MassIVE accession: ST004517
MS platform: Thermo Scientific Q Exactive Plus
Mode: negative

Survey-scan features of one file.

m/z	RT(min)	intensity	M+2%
245.115	3.35	8.2e5	-
259.131	3.38	7.8e5	2
197.046	3.40	4.3e5	-
281.100	3.40	2.9e5	-
238.059	3.40	1.3e5	-
267.120	3.46	3.4e5	2
250.130	3.47	1.0e6	1
235.927	3.47	3.2e5	-
313.130	3.48	4.1e5	-
207.932	3.48	3.1e5	2
146.939	3.49	2.2e5	-
288.157	3.49	1.3e5	-
207.088	3.52	6.2e5	-
88.988	3.52	5.8e5	-
214.881	3.53	2.0e5	-
241.900	3.55	2.0e5	-
179.039	3.56	3.1e5	4
153.020	3.58	3.8e5	-
316.152	3.58	1.4e5	-
117.056	3.60	2.9e5	-
153.020	3.62	4.3e5	-
88.988	3.65	4.7e5	-
147.067	3.65	4.3e5	-
201.125	3.65	1.9e5	-
153.020	3.66	4.8e5	-
258.147	3.67	1.1e5	-
346.163	3.71	1.9e5	-
153.020	3.74	6.3e5	-
153.020	3.80	7.9e5	-
245.097	3.80	1.8e5	-
245.115	3.82	4.1e5	4
227.104	3.82	9.9e4	-
273.110	3.89	2.1e5	4
160.041	3.90	1.4e5	-
259.131	3.91	8.2e5	-
109.030	3.93	3.2e5	-
316.152	3.93	2.4e5	-
239.998	3.93	1.3e5	-
246.992	3.93	1.0e5	-
277.120	3.94	1.1e6	1
359.158	3.95	9.6e4	-
194.046	3.97	1.4e5	-
165.031	3.97	9.4e4	-
344.184	3.98	1.3e5	-
277.003	3.98	9.5e4	-
216.088	4.02	2.3e5	-
357.077	4.03	8.3e5	3
184.062	4.03	5.2e5	-
188.987	4.04	1.3e5	-
229.156	4.06	2.9e5	-
244.131	4.07	1.5e5	-
232.083	4.07	9.9e4	-
231.136	4.07	4.1e5	-
123.045	4.08	9.2e5	-
313.130	4.08	7.5e5	2
167.035	4.08	1.9e5	-
253.120	4.10	5.1e5	-
333.077	4.11	1.4e5	-
279.109	4.12	1.6e5	-
373.173	4.12	1.2e5	-
193.054	4.13	1.4e5	-
207.034	4.14	1.3e5	-
261.979	4.14	1.1e5	-
185.043	4.15	2.5e5	-
257.101	4.15	1.8e5	-
216.981	4.15	1.7e5	12
202.034	4.15	1.3e5	-
288.031	4.15	1.3e5	-
224.989	4.15	1.1e5	-
322.141	4.16	1.1e5	-
307.007	4.16	9.3e4	-
131.035	4.17	1.5e5	-
195.053	4.20	6.2e5	-
358.199	4.20	1.3e5	-
176.039	4.21	1.9e5	-
242.013	4.21	1.0e5	-
188.093	4.22	2.1e5	-
411.130	4.22	1.2e5	-
313.057	4.22	1.0e5	-
161.082	4.24	4.4e5	-
176.039	4.25	3.5e5	4
302.136	4.27	1.1e5	-
281.090	4.27	1.1e5	-
230.997	4.29	8.7e5	4
279.085	4.29	2.0e5	-
161.082	4.30	4.9e5	-
329.184	4.30	1.8e5	-
316.152	4.32	2.0e5	-
183.067	4.32	1.0e5	-
272.162	4.33	2.1e5	-
302.173	4.34	1.1e5	-
300.055	4.35	9.4e5	4
269.067	4.35	1.0e5	-
303.019	4.35	1.0e5	-
161.082	4.36	9.2e5	-
545.130	4.36	1.3e5	-
187.062	4.37	1.2e5	-
207.034	4.39	1.2e5	-
229.156	4.40	6.5e5	-
472.159	4.42	1.1e6	3
